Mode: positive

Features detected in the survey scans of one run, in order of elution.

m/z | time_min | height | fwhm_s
539.533 | 17.73 | 3.6e1 | 6
663.478 | 17.73 | 3.1e1 | 8
715.700 | 17.73 | 2.8e1 | 6
491.436 | 17.73 | 2.1e1 | 8
466.440 | 17.73 | 2.0e1 | 4
670.622 | 17.74 | 5.4e1 | 14
545.483 | 17.74 | 3.4e1 | 6
158.972 | 17.74 | 3.1e1 | 3
667.691 | 17.74 | 2.9e1 | 4
519.463 | 17.74 | 2.9e1 | 5
695.735 | 17.74 | 2.8e1 | 7
217.110 | 17.74 | 2.4e1 | 5
467.433 | 17.74 | 1.3e1 | 5
549.519 | 17.75 | 5.1e1 | 27
611.636 | 17.75 | 3.8e1 | 6
655.590 | 17.75 | 3.8e1 | 6
401.294 | 17.75 | 3.7e1 | 4
712.666 | 17.75 | 3.7e1 | 17
713.656 | 17.75 | 3.1e1 | 3
484.392 | 17.75 | 2.8e1 | 3
542.439 | 17.75 | 2.3e1 | 5
654.699 | 17.75 | 2.3e1 | 4
147.987 | 17.75 | 1.4e1 | 3
586.528 | 17.76 | 3.8e1 | 4
640.662 | 17.76 | 3.7e1 | 4
512.519 | 17.76 | 3.6e1 | 9
726.673 | 17.76 | 3.1e1 | 3
523.511 | 17.76 | 3.1e1 | 6
717.578 | 17.76 | 2.9e1 | 5
486.514 | 17.76 | 1.8e1 | 2
407.334 | 17.76 | 1.6e1 | 5
551.530 | 17.77 | 4.8e1 | 10
520.491 | 17.77 | 4.1e1 | 7
510.502 | 17.77 | 3.9e1 | 4
665.685 | 17.77 | 3.9e1 | 5
556.587 | 17.77 | 3.1e1 | 9
558.502 | 17.77 | 3.0e1 | 6
751.712 | 17.77 | 2.9e1 | 3
694.504 | 17.77 | 2.5e1 | 4
170.101 | 17.77 | 1.7e1 | 9
399.317 | 17.77 | 1.6e1 | 5
540.552 | 17.78 | 5.3e1 | 12
557.469 | 17.78 | 4.1e1 | 3
696.671 | 17.78 | 4.0e1 | 6
709.662 | 17.78 | 3.2e1 | 4
406.338 | 17.78 | 2.7e1 | 3
639.670 | 17.78 | 2.6e1 | 4
561.510 | 17.78 | 4.4e1 | 7
391.285 | 17.78 | 2.5e1 | 6
527.534 | 17.78 | 1.7e1 | 3
528.566 | 17.78 | 1.7e1 | 4
671.617 | 17.79 | 5.3e1 | 9
522.505 | 17.79 | 4.5e1 | 5
728.673 | 17.79 | 3.8e1 | 3
484.836 | 17.81 | 4.1e1 | 5
103.509 | 17.82 | 2.9e1 | 3
139.929 | 17.83 | 3.9e1 | 2
158.010 | 17.83 | 4.3e1 | 5
391.798 | 17.83 | 3.4e1 | 7
389.815 | 17.83 | 3.4e1 | 3
479.719 | 17.83 | 2.6e1 | 5
283.915 | 17.84 | 2.5e1 | 6
127.969 | 17.84 | 2.2e1 | 4
546.657 | 17.84 | 2.1e1 | 4
139.470 | 17.84 | 1.3e1 | 6
446.729 | 17.85 | 2.3e1 | 6
460.746 | 17.86 | 1.9e1 | 4
211.898 | 17.86 | 1.3e1 | 4
131.974 | 17.86 | 1.1e1 | 3
275.888 | 17.87 | 4.8e1 | 5
425.774 | 17.87 | 4.2e1 | 5
458.746 | 17.87 | 2.9e1 | 6
315.822 | 17.87 | 1.4e1 | 3
353.841 | 17.88 | 5.3e1 | 5
217.869 | 17.88 | 2.9e1 | 4
153.959 | 17.88 | 2.0e1 | 8
294.871 | 17.89 | 1.9e1 | 5
372.813 | 17.89 | 1.8e1 | 4
286.889 | 17.89 | 3.8e1 | 4
133.934 | 17.89 | 3.7e1 | 4
212.887 | 17.89 | 2.8e1 | 4
358.812 | 17.90 | 4.0e1 | 6
295.869 | 17.90 | 1.9e1 | 3
117.934 | 17.90 | 1.6e1 | 4
108.964 | 17.90 | 1.3e1 | 4
293.865 | 17.91 | 3.8e1 | 6
320.879 | 17.91 | 2.7e1 | 4
537.735 | 17.91 | 9.1e0 | 5
140.996 | 17.92 | 2.5e1 | 4
434.723 | 17.92 | 2.4e1 | 4
495.812 | 17.92 | 1.0e1 | 6
151.955 | 17.93 | 2.1e1 | 3
143.045 | 17.93 | 1.1e1 | 10
126.964 | 17.94 | 3.4e1 | 4
271.897 | 17.94 | 2.4e1 | 6
124.960 | 17.94 | 1.9e1 | 7
125.474 | 17.94 | 1.8e1 | 6
398.771 | 17.94 | 1.2e1 | 4
158.006 | 17.94 | 2.9e1 | 14
137.992 | 17.94 | 2.4e1 | 4
146.978 | 17.94 | 1.9e1 | 2
301.895 | 17.95 | 2.1e1 | 5
421.806 | 17.95 | 1.8e1 | 5
110.522 | 17.96 | 4.6e1 | 13
494.816 | 17.96 | 2.9e1 | 11
176.977 | 17.96 | 2.3e1 | 6
525.713 | 17.96 | 1.7e1 | 4
363.796 | 17.97 | 4.1e1 | 5
117.939 | 17.97 | 3.0e1 | 12
295.898 | 17.97 | 1.2e1 | 5
671.652 | 17.97 | 1.0e1 | 3
512.829 | 17.98 | 3.8e1 | 7
274.878 | 17.98 | 1.4e1 | 4
263.871 | 17.99 | 4.3e1 | 6
140.966 | 17.99 | 2.5e1 | 5
136.463 | 17.99 | 1.8e1 | 9
148.475 | 17.99 | 1.6e1 | 8
410.787 | 17.99 | 1.4e1 | 4
174.967 | 17.99 | 9.7e0 | 7
512.835 | 18.00 | 3.7e1 | 6
340.797 | 18.00 | 1.0e1 | 4
527.709 | 18.00 | 9.1e0 | 5
260.883 | 18.00 | 3.3e1 | 8
480.726 | 18.00 | 2.6e1 | 4
238.378 | 18.00 | 1.8e1 | 9
148.472 | 18.00 | 1.7e1 | 4
127.457 | 18.00 | 1.7e1 | 5
137.995 | 18.00 | 1.6e1 | 6
259.894 | 18.01 | 4.9e1 | 10
304.897 | 18.01 | 4.4e1 | 7
184.992 | 18.01 | 2.0e1 | 3
597.660 | 18.01 | 1.3e1 | 10
122.971 | 18.01 | 1.0e1 | 3
420.789 | 18.02 | 1.5e1 | 4
206.438 | 18.03 | 1.7e1 | 5
304.895 | 18.04 | 3.8e1 | 10
291.866 | 18.04 | 1.7e1 | 7
127.462 | 18.04 | 1.3e1 | 9
186.426 | 18.04 | 1.2e1 | 8
165.994 | 18.04 | 1.1e1 | 5
288.902 | 18.05 | 1.6e1 | 6
156.000 | 18.05 | 1.5e1 | 4
256.897 | 18.05 | 3.1e1 | 13
260.876 | 18.05 | 2.8e1 | 4
218.870 | 18.05 | 1.1e1 | 4
598.646 | 18.05 | 1.1e1 | 5
282.913 | 18.05 | 1.0e1 | 4
512.819 | 18.07 | 2.5e1 | 4
414.739 | 18.07 | 1.3e1 | 5
286.898 | 18.07 | 1.0e1 | 5
158.009 | 18.08 | 2.1e1 | 7
509.726 | 18.09 | 2.9e1 | 4
259.898 | 18.10 | 4.7e1 | 15
285.899 | 18.10 | 1.7e1 | 12
271.907 | 18.10 | 1.4e1 | 5
334.873 | 18.10 | 9.1e0 | 5
409.792 | 18.11 | 1.4e1 | 3
180.993 | 18.11 | 1.2e1 | 3
481.736 | 18.11 | 1.4e1 | 6
127.458 | 18.11 | 1.2e1 | 4
102.016 | 18.11 | 1.1e1 | 11
171.999 | 18.12 | 2.9e1 | 6
247.867 | 18.12 | 2.0e1 | 5
230.896 | 18.14 | 1.4e1 | 5
293.859 | 18.14 | 1.2e1 | 2
125.973 | 18.14 | 9.1e0 | 3
318.799 | 18.15 | 3.2e1 | 13
277.888 | 18.16 | 1.3e1 | 4
256.894 | 18.16 | 3.1e1 | 5
247.872 | 18.16 | 2.2e1 | 4
509.729 | 18.16 | 2.0e1 | 4
435.731 | 18.16 | 1.5e1 | 4
108.968 | 18.16 | 1.2e1 | 4
103.957 | 18.16 | 1.1e1 | 4
115.972 | 18.17 | 4.5e1 | 19
112.965 | 18.17 | 4.1e1 | 5
169.986 | 18.17 | 1.7e1 | 5
291.870 | 18.17 | 1.6e1 | 5
299.914 | 18.17 | 1.6e1 | 3
131.972 | 18.17 | 1.5e1 | 3
155.993 | 18.17 | 1.4e1 | 6
263.875 | 18.18 | 4.3e1 | 10
244.875 | 18.18 | 3.4e1 | 10
276.897 | 18.18 | 2.8e1 | 5
248.869 | 18.18 | 1.0e1 | 4
305.902 | 18.19 | 2.0e1 | 3
338.848 | 18.19 | 9.1e0 | 4
131.977 | 18.20 | 1.5e1 | 4
218.877 | 18.20 | 1.3e1 | 9
108.963 | 18.22 | 1.4e1 | 7
217.867 | 18.22 | 1.2e1 | 13
125.968 | 18.22 | 1.0e1 | 5
257.890 | 18.22 | 9.4e0 | 4
140.961 | 18.24 | 2.3e1 | 8
264.877 | 18.24 | 9.1e0 | 6
143.965 | 18.25 | 4.3e1 | 26
112.962 | 18.26 | 2.7e1 | 11
137.969 | 18.26 | 1.4e1 | 6
130.010 | 18.26 | 9.1e0 | 4
146.943 | 18.27 | 1.2e1 | 6
